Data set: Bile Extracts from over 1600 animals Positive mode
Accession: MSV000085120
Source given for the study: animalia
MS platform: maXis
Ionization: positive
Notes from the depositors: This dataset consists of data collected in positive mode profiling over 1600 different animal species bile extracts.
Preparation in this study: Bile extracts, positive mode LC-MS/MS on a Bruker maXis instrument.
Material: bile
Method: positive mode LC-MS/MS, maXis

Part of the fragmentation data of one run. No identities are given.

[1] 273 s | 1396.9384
412.2831/12; 430.2933/27; 431.2971/7
448.3038/28; 449.3075/8; 466.3148/100
467.3183/28; 931.6265/59; 932.6296/34
933.6329/11

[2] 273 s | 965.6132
337.2519/20; 412.2824/100; 413.2863/31
430.2928/67; 431.2977/19; 448.3035/24
464.2816/76; 465.2843/21; 466.3141/25
482.2914/13

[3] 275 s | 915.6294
319.2410/5; 337.2505/21; 338.2546/6
412.2827/100; 413.2854/29; 430.2930/54
431.2971/15; 448.3036/17; 449.3080/4
466.3138/16

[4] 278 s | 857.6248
319.2404/5; 337.2517/25; 338.2548/6
412.2835/100; 413.2863/26; 430.2935/46
431.2979/12; 448.3043/14; 449.3092/3
466.3148/12

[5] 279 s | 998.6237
337.2511/18; 412.2827/100; 413.2866/29
414.2911/5; 430.2930/78; 431.2963/23
448.3044/34; 449.3068/10; 466.3151/49
467.3169/14

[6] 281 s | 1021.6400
377.2831/8; 502.2976/100; 503.3009/32
504.3000/9; 520.3085/35; 521.3122/11
538.3184/42; 539.3221/13; 556.3289/35
557.3313/11

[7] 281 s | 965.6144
337.2524/19; 412.2832/100; 413.2859/29
430.2937/65; 431.2962/19; 448.3033/24
464.2812/47; 465.2842/16; 466.3143/27
502.2987/11

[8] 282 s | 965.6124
337.2515/21; 412.2831/100; 413.2865/30
430.2948/63; 431.2972/20; 448.3052/23
464.2812/45; 465.2847/14; 466.3130/23
502.2974/9

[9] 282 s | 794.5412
319.2405/8; 337.2511/30; 338.2536/9
412.2833/100; 413.2865/28; 414.2901/5
430.2927/33; 431.2993/10; 448.3020/7
466.3176/5

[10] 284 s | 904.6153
337.2512/21; 338.2546/5; 412.2829/100
413.2866/28; 430.2930/59; 431.2970/17
448.3044/21; 449.3073/6; 466.3148/21
467.3176/6

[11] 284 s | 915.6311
337.2512/22; 338.2549/6; 412.2830/100
413.2866/29; 414.2958/16; 430.2934/59
431.2967/18; 432.3059/8; 448.3042/20
466.3140/17

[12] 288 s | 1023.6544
412.2827/31; 430.2952/23; 502.2970/100
503.3008/34; 504.3113/88; 505.3146/27
520.3069/43; 522.3229/49; 523.3246/16
538.3193/24

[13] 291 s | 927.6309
337.2518/40; 412.2830/45; 424.2839/17
426.2996/100; 427.3026/28; 430.2944/30
444.3101/35; 448.3048/36; 464.2805/16
480.3322/12

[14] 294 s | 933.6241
341.2828/9; 412.2827/27; 414.2986/71
415.3036/20; 430.2960/20; 432.3091/25
448.3031/13; 466.2966/100; 467.3009/30
468.2983/8

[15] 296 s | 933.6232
337.2513/11; 341.2845/9; 412.2832/49
413.2876/14; 414.2986/26; 430.2947/33
431.2973/11; 448.3055/23; 466.2972/100
467.3013/24

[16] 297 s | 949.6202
337.2505/22; 412.2834/100; 413.2853/31
430.2938/55; 431.2985/17; 448.3029/18
466.2998/59; 467.3014/16; 518.3250/14
519.3268/17

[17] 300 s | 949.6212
339.2665/7; 412.2852/21; 414.3002/42
415.3019/16; 430.2947/13; 432.3094/16
464.2821/100; 465.2797/24; 466.2930/18
482.2930/10

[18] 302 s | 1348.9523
414.2985/60; 415.3020/17; 432.3093/100
433.3123/30; 434.3158/5; 450.3199/84
451.3232/25; 899.6351/42; 900.6386/27
901.6407/8

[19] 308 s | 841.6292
321.2590/4; 339.2672/10; 340.2742/4
390.2965/5; 414.2985/100; 415.3028/26
416.3061/6; 432.3046/14; 433.3067/5
450.3201/8

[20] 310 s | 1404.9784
450.3189/13; 452.3160/6; 470.3243/13
488.3353/26; 489.3383/8; 506.3455/100
507.3488/31; 508.3529/5; 955.6624/8
956.6650/6

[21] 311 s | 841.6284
339.2665/16; 356.2926/61; 357.2962/15
374.3029/10; 392.3135/9; 414.2978/100
415.3017/27; 432.3092/18; 433.3133/5
450.3186/12

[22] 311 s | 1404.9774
414.2975/29; 432.3081/35; 450.3195/94
451.3221/30; 470.3239/21; 472.3412/20
488.3346/30; 506.3451/100; 507.3480/32
508.3612/37

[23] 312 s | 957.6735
414.2983/82; 415.3023/26; 432.3088/19
452.3138/31; 454.3287/100; 455.3332/31
470.3242/24; 472.3398/82; 473.3435/24
490.3480/16

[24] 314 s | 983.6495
401.3388/19; 412.2827/36; 413.3009/25
414.2992/48; 431.3083/23; 432.3098/21
463.2872/100; 464.2870/30; 481.2967/68
536.3334/79

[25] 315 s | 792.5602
268.2614/3; 321.2571/6; 339.2657/15
369.2758/4; 414.2985/100; 415.3021/28
432.3105/12; 450.3139/4; 452.3167/3

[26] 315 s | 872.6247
339.2673/9; 414.2987/100; 415.3023/29
416.3055/5; 432.3090/20; 433.3131/6
450.3192/12; 451.3242/3

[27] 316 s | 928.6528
412.2834/9; 414.2986/100; 415.3035/19
432.3083/23; 450.3180/14; 452.3167/22
454.3317/32; 466.3026/9; 470.3268/16
472.3454/17

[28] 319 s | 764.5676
279.2319/3; 321.2574/5; 339.2667/14
340.2687/5; 414.2986/100; 415.3023/32
416.3044/5; 432.3098/11; 433.3140/3
450.3176/4

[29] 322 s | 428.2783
133.1028/67; 147.1191/58; 159.1172/59
177.1290/58; 199.1472/97; 217.1584/100
226.1807/77; 272.1825/59; 335.2350/67
353.2448/80

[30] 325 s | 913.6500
184.0737/14; 412.2831/37; 413.2871/10
414.2977/100; 415.3011/27; 428.3141/11
430.2937/20; 432.3094/22; 450.3178/15
468.3065/40

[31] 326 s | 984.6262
184.0739/42; 412.2836/45; 414.2977/54
430.2940/27; 432.3064/24; 450.3179/19
463.2849/24; 468.3069/100; 469.3095/23
481.2967/28

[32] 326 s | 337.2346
107.0893/6; 133.1030/6; 195.0990/8
277.2296/7; 287.2085/5; 294.2397/8
305.2185/32; 306.2274/5; 335.2171/100
337.2382/17

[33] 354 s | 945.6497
104.1066/11; 184.0721/30; 478.3264/6
496.3351/100; 497.3399/16

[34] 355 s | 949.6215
104.1072/13; 184.0731/33; 478.3255/7
496.3353/100; 497.3398/30; 498.3416/5

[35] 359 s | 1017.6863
104.1072/6; 184.0733/100; 185.0762/7
478.3260/3; 496.3378/57; 497.3415/17
518.3190/5; 522.3526/44; 523.3548/12
1017.6902/8

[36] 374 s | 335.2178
105.0732/7; 107.0851/6; 121.0933/6
195.0998/13; 206.1567/13; 247.0893/6
277.2210/9; 294.2418/10; 333.1703/10
335.2205/100

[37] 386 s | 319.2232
95.0875/4; 131.0781/3; 205.1424/5
205.1666/5; 229.0702/3; 261.2287/17
262.2274/3; 289.2264/53; 317.2070/12
319.2231/100

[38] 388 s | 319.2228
120.0798/3; 179.1516/2; 185.1384/2
191.1599/2; 205.1622/2; 261.2312/8
262.2006/2; 289.2247/15; 290.1982/2
319.2226/100

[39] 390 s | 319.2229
105.0594/2; 120.0850/2; 123.0810/2
143.0631/2; 191.1430/2; 219.1876/2
261.2342/6; 289.2262/13; 290.2197/3
319.2220/100

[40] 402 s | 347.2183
95.0871/19; 107.0849/13; 109.1064/8
125.0975/16; 131.0863/8; 147.1187/8
205.1612/8; 231.1786/7; 279.2301/9
347.2155/100

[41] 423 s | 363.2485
173.1203/4; 187.1393/5; 209.1134/24
210.1253/3; 255.2092/3; 331.1883/3
333.2263/5; 344.3286/5; 361.2362/7
363.2458/100

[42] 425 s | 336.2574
180.1155/15; 180.1498/25; 192.1459/18
218.1681/31; 274.2250/46; 292.2256/72
293.2300/18; 297.0823/15; 311.1804/16
336.2545/100

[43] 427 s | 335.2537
97.0651/7; 119.0882/10; 201.1649/8
274.2081/7; 292.2170/30; 304.2273/7
311.1873/8; 329.1786/7; 333.2278/7
335.2549/100

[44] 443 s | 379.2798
116.0714/77; 117.0692/6; 135.1151/3
218.1258/3; 238.2165/3; 289.1706/6
335.2206/14; 337.2298/11; 377.2646/77
379.2804/100

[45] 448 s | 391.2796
155.0040/2; 209.1146/47; 210.1167/4
237.1399/5; 327.1567/3; 329.1781/2
347.1834/4; 349.2302/7; 389.2608/5
391.2778/100

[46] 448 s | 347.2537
117.0735/7; 232.1665/6; 288.2244/6
288.2491/9; 305.2065/22; 306.1666/6
306.2346/18; 307.2140/5; 345.2347/9
347.2514/100

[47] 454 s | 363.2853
100.0702/3; 135.0895/3; 303.2031/4
303.2574/3; 321.2127/4; 321.2422/8
330.2382/6; 331.2373/3; 361.2752/9
363.2852/100

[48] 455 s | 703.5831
184.0737/84; 185.0794/5; 359.2528/4
360.2595/4; 363.2858/79; 364.2899/18
365.2682/7; 393.2949/100; 394.3010/25
701.4538/7

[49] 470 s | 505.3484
211.0940/100; 212.0968/9; 225.1092/97
226.1137/12; 317.2431/5; 505.3486/6

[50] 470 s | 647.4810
221.1142/3; 319.2258/5; 321.2381/9
349.2325/43; 350.2367/9; 351.2147/3
351.2397/2; 644.4555/12; 645.4692/31
647.4834/100

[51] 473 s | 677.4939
184.0733/35; 221.1169/5; 341.2475/10
342.2511/4; 349.2320/21; 351.2489/52
352.2516/9; 674.4661/4; 675.4764/16
677.4952/100

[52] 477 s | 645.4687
317.2064/12; 318.2117/3; 319.2218/27
320.2286/6; 347.2167/3; 349.2337/30
350.2390/5; 642.4323/5; 643.4536/25
645.4676/100

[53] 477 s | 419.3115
120.0804/65; 146.9816/96; 180.1007/31
203.0426/36; 221.0565/91; 237.1460/20
321.1443/100; 322.1381/19; 400.3267/19
419.3139/82

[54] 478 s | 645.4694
317.2063/13; 319.2228/30; 320.2273/7
347.2138/3; 349.2311/31; 350.2332/6
367.2479/3; 642.4412/5; 643.4511/28
645.4680/100

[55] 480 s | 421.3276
146.9610/2; 146.9820/7; 203.0454/3
221.0548/7; 321.1432/14; 322.1437/1
379.2829/19; 380.2837/4; 419.3225/2
421.3257/100

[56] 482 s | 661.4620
207.0989/21; 209.1148/13; 221.1141/26
235.1285/10; 281.1349/29; 295.1503/18
379.2077/17; 531.3287/9; 659.4493/65
661.4616/100

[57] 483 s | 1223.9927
184.0711/6; 423.3211/100; 424.3252/28
425.3275/4; 441.3324/31; 442.3316/10
464.3448/5; 615.4598/3; 629.4399/5
631.4557/5

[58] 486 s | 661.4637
207.0969/13; 221.1112/13; 235.1285/10
277.1372/9; 281.1362/13; 379.2045/19
533.3426/14; 658.4388/9; 659.4513/95
661.4631/100

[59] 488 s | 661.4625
207.0992/6; 221.1153/8; 277.1353/5
347.1857/5; 363.2151/5; 363.2438/6
379.2050/11; 658.4524/8; 659.4569/35
661.4633/100

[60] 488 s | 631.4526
207.0997/11; 221.1173/8; 263.1248/12
319.2221/7; 335.2194/7; 347.1824/7
349.1978/30; 629.3441/10; 629.4407/100
631.4525/88

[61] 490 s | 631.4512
195.0946/3; 207.0977/5; 263.1251/9
347.1815/14; 348.1838/3; 349.1978/10
628.4106/4; 628.4617/4; 629.4383/100
631.4517/54

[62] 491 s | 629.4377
249.1063/4; 263.1228/7; 285.0084/3
347.1790/16; 348.1852/3; 349.1956/12
355.0634/4; 627.3195/4; 627.4252/55
629.4370/100

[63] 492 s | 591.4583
195.0997/5; 221.1152/4; 291.1938/6
306.1716/4; 317.2097/7; 335.2171/54
336.2194/12; 588.4209/6; 589.4420/59
591.4558/100

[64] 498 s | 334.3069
100.0756/5; 109.1001/12; 111.0817/6
114.0908/6; 121.1019/5; 123.1147/8
142.1244/6; 184.0739/9; 198.1874/6
334.3037/100

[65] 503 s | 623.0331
393.9704/20; 413.9781/13; 415.9718/12
455.9876/22; 475.9921/21; 477.9897/39
540.0052/100; 541.0116/13; 558.0139/30
623.0328/99

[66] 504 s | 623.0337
331.9532/11; 393.9723/20; 413.9774/18
455.9886/18; 475.9965/20; 477.9897/39
540.0059/100; 541.0059/11; 558.0157/31
623.0345/94

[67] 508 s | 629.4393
194.1543/2; 317.2083/4; 318.2086/2
319.2235/2; 333.2328/3; 347.2174/4
349.2316/7; 350.2353/2; 627.4539/21
629.4366/100

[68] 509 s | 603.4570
192.1372/5; 194.1507/5; 293.2101/5
305.2065/6; 335.2171/5; 347.2198/6
349.2320/33; 350.2368/7; 601.4364/13
603.4588/100

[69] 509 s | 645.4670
207.0999/11; 221.1141/21; 235.1305/7
251.1240/8; 265.1391/15; 363.2134/14
365.2299/8; 642.4491/9; 643.4520/100
645.4656/71

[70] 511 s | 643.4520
221.1151/12; 251.1225/12; 265.1382/13
277.1416/6; 361.2009/12; 363.2129/33
364.2208/7; 365.2303/8; 641.4383/34
643.4543/100

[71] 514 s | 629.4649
317.2066/24; 319.2239/10; 331.2243/9
333.2356/20; 347.2174/25; 348.2229/10
349.2336/100; 350.2369/22; 351.2485/8
627.4548/95

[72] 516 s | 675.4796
209.1155/17; 221.1148/14; 235.1294/9
277.1411/5; 279.1198/5; 295.1505/27
393.2249/24; 394.2295/5; 673.4759/21
675.4818/100

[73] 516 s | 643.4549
251.1268/5; 277.1410/11; 333.2386/4
359.2131/4; 361.1992/9; 363.2155/13
364.2214/4; 489.3507/5; 641.4634/11
643.4543/100

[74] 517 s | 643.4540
221.1152/3; 235.1259/2; 263.1264/3
277.1401/9; 359.2199/3; 361.1970/7
363.2124/9; 365.2259/2; 641.4414/14
643.4534/100

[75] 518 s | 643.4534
221.1133/4; 235.1302/3; 263.1254/6
277.1393/14; 333.2415/3; 359.2160/3
361.1957/7; 363.2120/14; 641.4427/17
643.4539/100

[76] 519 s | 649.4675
207.1006/12; 209.1154/13; 221.1134/31
235.1280/13; 364.2207/13; 365.2276/21
393.2212/13; 646.4714/33; 647.4831/88
649.4653/100

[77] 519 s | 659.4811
209.1158/7; 265.1409/16; 333.2416/8
349.2292/7; 351.2487/19; 363.2096/12
377.2252/9; 657.3519/8; 657.4695/52
659.4825/100

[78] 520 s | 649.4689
195.0992/19; 209.1159/22; 221.1155/41
235.1322/21; 363.2130/22; 364.2170/23
365.2242/22; 646.4696/43; 647.4814/93
649.4662/100

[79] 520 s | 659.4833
209.1145/13; 333.2409/7; 349.2423/8
351.2529/19; 363.2195/8; 365.2301/8
377.2210/7; 656.4681/10; 657.4680/70
659.4848/100

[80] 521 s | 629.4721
249.1448/7; 317.2059/10; 319.2226/11
333.2404/7; 347.2177/29; 348.2204/5
349.2315/27; 350.2386/7; 627.4586/45
629.4703/100

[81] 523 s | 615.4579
305.2032/1; 319.2224/1; 333.2048/4
334.2156/1; 335.2180/2; 433.2272/1
612.4929/1; 613.4404/3; 613.4926/1
615.4571/100

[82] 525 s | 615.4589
235.1286/3; 305.2119/2; 333.2101/6
335.2129/6; 347.2096/4; 349.2321/6
433.2156/3; 612.4954/13; 613.4548/12
615.4589/100

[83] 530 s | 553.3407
109.0960/4; 133.1062/4; 441.2119/16
442.2213/5; 497.0542/4; 497.2780/100
498.2295/4; 498.2802/27; 550.2889/11
551.2910/6

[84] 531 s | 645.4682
221.1137/10; 237.1076/8; 263.1238/10
265.1398/6; 277.1404/36; 315.1888/7
363.2144/7; 559.3914/7; 643.4531/25
645.4683/100

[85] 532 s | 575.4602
125.0937/7; 151.1110/10; 277.2113/11
293.2067/13; 319.2173/16; 321.2289/10
535.2755/12; 573.3601/8; 573.4417/34
575.4611/100

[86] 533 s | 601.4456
249.1459/4; 317.2064/2; 319.2230/5
320.2249/3; 321.2358/5; 347.2186/9
348.2178/2; 349.2334/11; 599.4445/10
601.4435/100

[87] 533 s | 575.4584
275.1971/11; 281.1724/9; 291.1952/12
293.2113/11; 295.2325/9; 319.2226/71
320.2210/19; 535.2612/9; 573.4477/100
575.4548/81

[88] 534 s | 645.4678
207.0970/6; 221.1130/6; 233.1491/6
263.1256/32; 277.1425/58; 278.1446/9
291.1592/5; 363.2107/16; 643.4529/100
645.4696/60

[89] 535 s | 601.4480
317.2021/3; 319.2221/11; 320.2280/2
321.2365/3; 347.2219/9; 348.2223/3
349.2356/9; 598.4534/2; 599.4580/8
601.4464/100

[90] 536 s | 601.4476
209.1134/1; 319.2237/10; 320.2264/2
321.2433/2; 347.2184/8; 348.2227/2
349.2350/5; 532.4788/1; 599.4644/10
601.4446/100

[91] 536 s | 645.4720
207.0992/8; 221.1158/7; 233.1490/6
263.1257/28; 277.1416/22; 278.1462/3
363.2109/9; 642.4830/3; 643.4553/100
645.4714/39

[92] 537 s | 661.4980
193.1212/20; 209.1140/33; 221.1151/32
235.1302/100; 261.1449/25; 265.1407/51
333.2403/47; 349.2332/35; 658.5097/19
659.4875/95

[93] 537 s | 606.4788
209.1153/38; 249.1478/10; 347.2197/20
348.2209/9; 349.2349/100; 350.2390/27
602.4578/5; 603.4597/82; 604.4691/66
606.4764/61

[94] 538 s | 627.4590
209.1136/9; 249.1470/4; 319.2205/3
331.2199/3; 347.2169/34; 348.2196/4
349.2344/33; 624.4604/3; 625.4456/8
627.4577/100

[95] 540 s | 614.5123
209.1139/2; 221.1140/2; 329.1991/2
333.2370/16; 334.2325/3; 335.2580/2
349.2335/2; 611.4597/3; 612.4695/2
614.5102/100

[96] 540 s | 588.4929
121.1037/5; 125.1002/7; 173.1121/6
277.2194/11; 305.2156/6; 307.2227/8
333.2377/19; 585.4357/9; 586.4443/16
588.4942/100

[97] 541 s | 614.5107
331.2227/2; 333.2008/5; 333.2385/14
334.2486/3; 335.2406/3; 361.2234/2
544.2644/2; 611.4619/4; 612.4637/4
614.5109/100

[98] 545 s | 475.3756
181.1143/9; 212.1577/11; 317.2444/100
318.2469/26; 345.2666/9; 397.2713/9
472.3004/64; 473.3020/38; 473.3998/6
473.4788/10

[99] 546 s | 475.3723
181.1202/7; 212.1622/9; 317.2411/100
318.2429/29; 397.2799/8; 454.2817/10
472.3014/62; 473.3005/28; 473.3809/9
473.4952/8

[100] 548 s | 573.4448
195.1022/7; 292.2223/6; 317.2083/100
318.2114/20; 573.4430/77

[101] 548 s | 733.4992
184.0727/14; 215.1040/19; 216.1091/10
365.1705/15; 366.1763/7; 393.2008/100
394.2054/22; 406.2446/73; 407.2491/20
422.2396/9

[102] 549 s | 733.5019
184.0744/9; 215.1031/19; 216.1127/11
221.1135/9; 365.1703/16; 393.2011/100
394.2059/32; 406.2448/72; 407.2518/18
422.2411/10

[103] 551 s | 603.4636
317.2030/2; 318.2124/2; 319.2182/4
321.2397/8; 322.2459/1; 347.2176/6
349.2331/2; 600.4650/5; 601.4726/9
603.4611/100

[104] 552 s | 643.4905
251.1217/6; 264.2652/8; 277.1390/7
333.2374/5; 349.2346/8; 361.2329/9
362.2388/6; 363.2498/16; 641.4749/9
643.4911/100

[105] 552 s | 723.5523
184.0687/1; 454.2971/1; 466.3613/1
542.4870/1; 666.4590/1; 721.5492/1
723.5538/100

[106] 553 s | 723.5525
146.9894/1; 184.0717/3; 454.2965/1
542.4934/1; 666.4382/1; 666.4868/1
721.4910/1; 723.5526/100

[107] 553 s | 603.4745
177.1265/4; 288.1996/5; 319.2214/63
320.1866/5; 320.2210/13; 321.2340/13
322.2442/4; 347.2217/5; 600.4561/6
601.4802/100

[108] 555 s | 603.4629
319.2234/45; 320.2247/10; 321.2367/6
347.2178/3; 601.4753/72; 603.4573/100

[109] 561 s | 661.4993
207.1358/14; 221.1153/33; 235.1284/19
251.1243/95; 252.1255/13; 349.2314/19
377.2651/17; 379.2417/25; 659.5210/44
661.4995/100

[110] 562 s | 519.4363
104.1090/7; 223.0628/5; 252.2651/17
256.2583/5; 264.2683/100; 265.2726/20
282.2734/12; 299.0660/6; 300.0653/5
519.4347/87

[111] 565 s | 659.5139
221.1131/6; 235.1272/4; 277.1394/100
278.1425/13; 291.1558/8; 305.1732/5
377.2633/15; 378.2605/4; 617.4734/4
659.5193/55

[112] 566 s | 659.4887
221.1153/5; 233.1503/3; 277.1397/100
278.1418/18; 291.1557/9; 305.1687/4
377.2649/10

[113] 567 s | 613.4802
319.2237/14; 331.2242/4; 333.2388/79
334.2425/14; 335.2521/3; 611.4618/5
613.4799/100

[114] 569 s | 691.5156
209.1158/47; 221.1145/100; 223.0945/71
223.1284/29; 235.1318/28; 237.1468/29
263.1634/32; 267.1211/44; 295.1503/45
689.5352/48

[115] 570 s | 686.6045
209.1165/14; 221.1127/14; 249.1439/14
263.1292/13; 263.1612/13; 277.1396/29
305.1716/33; 560.4877/10; 684.5851/12
686.6011/100

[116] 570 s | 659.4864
221.1143/57; 222.1183/9; 233.1500/50
235.1304/17; 277.1400/81; 278.1440/13
291.1521/8; 379.2416/8; 615.4528/10
657.5083/100

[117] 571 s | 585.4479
303.2254/7; 305.2041/71; 306.1974/7
322.2346/14; 329.2064/57; 330.2170/12
331.2280/13; 333.2367/36; 583.4593/8
585.4468/100

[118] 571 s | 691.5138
209.1152/30; 221.1133/44; 223.0946/100
235.1330/15; 237.1471/29; 249.1458/36
263.1629/16; 267.1174/17; 307.2282/22
689.5258/49
